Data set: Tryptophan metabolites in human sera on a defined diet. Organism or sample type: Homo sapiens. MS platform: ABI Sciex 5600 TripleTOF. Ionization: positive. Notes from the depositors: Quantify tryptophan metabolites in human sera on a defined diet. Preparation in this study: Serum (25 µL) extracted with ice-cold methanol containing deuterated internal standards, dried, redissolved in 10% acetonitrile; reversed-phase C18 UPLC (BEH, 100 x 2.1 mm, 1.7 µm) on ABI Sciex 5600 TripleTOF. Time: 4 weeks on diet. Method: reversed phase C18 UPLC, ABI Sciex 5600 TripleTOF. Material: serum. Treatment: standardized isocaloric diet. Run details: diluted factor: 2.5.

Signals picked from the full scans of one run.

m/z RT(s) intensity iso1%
495.390 1058 5.6e2 30
167.087 1058 2.7e2 -
293.315 1058 1.9e2 -
100.965 1058 1.4e2 -
164.161 1058 1.2e2 -
433.384 1060 5.2e2 -
305.192 1060 4.7e2 -
436.394 1060 3.7e2 -
279.264 1060 3.4e2 -
384.795 1060 3.2e2 -
354.345 1060 2.8e2 -
385.296 1060 2.7e2 -
337.206 1060 2.4e2 -
473.411 1060 2.3e2 -
309.240 1060 2.3e2 -
394.309 1060 2.1e2 -
405.422 1060 1.9e2 -
385.355 1060 1.8e2 -
319.232 1060 1.7e2 -
311.186 1060 1.7e2 -
297.278 1060 1.5e2 -
157.099 1060 1.4e2 -
355.832 1060 1.3e2 -
167.051 1060 1.3e2 -
251.155 1060 1.2e2 -
251.226 1060 1.2e2 -
401.390 1060 1.1e2 -
185.135 1060 1.1e2 -
275.193 1060 1.1e2 -
199.115 1060 1.1e2 -
279.125 1060 8.9e1 -
211.192 1060 7.8e1 -
218.131 1060 6.5e1 -
108.090 1063 5.3e2 -
365.313 1063 1.6e2 -
188.074 1063 1.2e2 -
447.437 1063 1.0e2 -
395.218 1063 9.5e1 -
92.044 1063 7.6e1 -
366.276 1070 3.0e2 -
212.225 1070 2.1e2 -
419.298 1070 1.6e2 -
128.119 1070 1.4e2 -
295.186 1070 1.1e2 -
280.295 1070 9.3e1 -
267.154 1070 8.7e1 -
226.241 1072 4.0e2 -
321.282 1072 2.1e2 -
441.417 1072 1.9e2 -
329.814 1072 1.8e2 -
300.177 1072 1.1e2 -
179.124 1072 7.9e1 -
100.084 1072 6.6e1 -
160.633 1074 7.7e2 -
407.366 1074 1.3e2 -
468.427 1074 8.5e1 -
198.207 1076 4.5e2 -
473.421 1076 3.9e2 -
442.355 1076 3.6e2 -
493.447 1076 3.5e2 -
301.180 1076 3.2e2 -
114.101 1076 3.1e2 -
149.146 1076 3.1e2 -
277.246 1076 3.0e2 -
384.372 1076 2.9e2 -
156.154 1076 2.8e2 -
135.129 1076 2.8e2 -
358.344 1076 2.8e2 -
123.128 1076 2.7e2 -
109.110 1076 2.7e2 -
177.181 1076 2.6e2 -
338.237 1076 2.4e2 -
170.171 1076 2.4e2 -
379.362 1076 2.3e2 -
151.161 1076 2.3e2 -
251.213 1076 2.1e2 -
475.393 1076 2.0e2 -
240.262 1076 2.0e2 -
492.433 1076 1.8e2 -
121.111 1076 1.7e2 -
420.369 1076 1.6e2 -
336.168 1076 1.6e2 -
184.188 1076 1.4e2 -
142.136 1076 1.4e2 -
193.142 1076 1.3e2 -
191.200 1076 1.3e2 -
165.180 1076 1.3e2 -
194.139 1076 9.3e1 -
341.199 1076 8.5e1 -
349.252 1079 6.3e2 -
221.178 1079 4.6e2 -
235.195 1079 3.7e2 -
361.210 1079 2.2e2 -
365.343 1079 1.5e2 -
283.202 1079 1.3e2 -
229.241 1081 9.7e1 -
371.213 1083 4.3e2 -
413.372 1083 2.3e2 -
354.378 1083 1.0e2 -
327.118 1083 7.0e1 -
